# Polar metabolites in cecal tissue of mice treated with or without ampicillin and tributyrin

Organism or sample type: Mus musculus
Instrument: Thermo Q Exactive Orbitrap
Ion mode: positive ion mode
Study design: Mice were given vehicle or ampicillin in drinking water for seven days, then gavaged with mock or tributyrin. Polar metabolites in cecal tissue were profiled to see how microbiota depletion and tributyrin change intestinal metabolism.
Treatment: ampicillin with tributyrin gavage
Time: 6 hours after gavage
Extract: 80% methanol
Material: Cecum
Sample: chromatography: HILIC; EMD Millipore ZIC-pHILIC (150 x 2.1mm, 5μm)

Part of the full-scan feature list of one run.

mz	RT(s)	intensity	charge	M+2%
140.971	1561	6.0e4	-	-
84.056	1563	2.3e5	-	-
110.060	1567	8.0e4	-	-
124.059	1569	7.7e4	-	-
75.100	1569	5.9e4	-	-
151.035	1571	3.9e5	-	-
119.039	1571	9.3e4	-	-
126.055	1571	8.3e4	-	-
97.076	1573	8.4e4	-	-
146.044	1573	5.3e4	-	-
213.148	1573	5.2e4	-	-
74.060	1575	3.2e5	-	-
96.044	1575	1.1e5	-	-
158.081	1575	6.1e4	-	-
76.076	1579	5.8e4	-	-
140.082	1581	3.2e5	-	-
145.051	1581	6.8e4	-	-
72.985	1585	9.4e4	-	-
151.096	1600	1.3e5	-	-
247.101	1600	6.4e4	-	-
100.076	1602	5.5e5	-	-
72.985	1602	8.7e4	-	-
89.060	1604	6.9e4	-	-
58.065	1604	6.0e4	-	-
220.133	1614	8.0e4	-	-
332.162	1614	7.9e4	-	-
163.133	1616	4.9e5	-	-
278.211	1616	2.9e5	1	-
83.085	1616	1.1e5	-	-
296.258	1616	1.1e5	-	-
109.101	1616	9.4e4	-	-
107.070	1616	8.4e4	-	-
290.269	1616	7.8e4	-	-
72.984	1616	7.1e4	-	-
214.180	1616	6.9e4	-	-
91.095	1616	6.3e4	-	-
279.159	1616	5.2e4	-	-
95.085	1616	5.2e4	-	-
298.274	1616	5.1e4	-	-
228.196	1618	3.1e5	1	-
282.279	1618	2.6e5	1	-
280.263	1618	2.5e5	1	-
155.107	1618	1.3e5	-	-
222.149	1618	1.0e5	-	-
226.180	1618	1.0e5	-	-
208.170	1618	8.7e4	-	-
186.149	1618	6.7e4	-	-
220.170	1618	5.1e4	-	-
295.238	1618	5.0e4	-	-
212.164	1618	5.0e4	-	-
200.165	1620	8.2e4	-	-
173.137	1620	7.5e4	-	-
235.180	1622	9.2e4	-	-
256.263	1622	8.5e4	-	-
242.248	1622	8.2e4	-	-
186.185	1622	6.6e4	-	-
228.232	1622	5.3e4	-	-
263.212	1622	5.2e4	-	-
200.201	1622	5.1e4	-	-
229.170	1624	7.0e4	-	-
708.512	1625	5.1e4	1	14
663.454	1627	3.6e5	1	10
680.480	1627	1.9e5	1	13
701.410	1627	5.2e4	1	14
144.927	1632	3.2e5	-	-
202.180	1632	3.2e5	1	-
274.274	1632	1.1e5	1	-
193.134	1632	6.6e4	-	-
160.901	1634	1.5e5	-	-
246.243	1636	5.7e4	-	-
537.536	1637	2.9e5	1	8
566.570	1647	1.1e5	1	-
565.567	1651	2.9e5	-	-
593.598	1674	6.1e4	1	-
72.984	1688	5.3e4	-	-
72.984	1710	5.1e4	-	-
72.984	1747	5.7e4	-	-
60.045	1753	3.0e5	-	-
72.984	1757	5.3e4	-	-
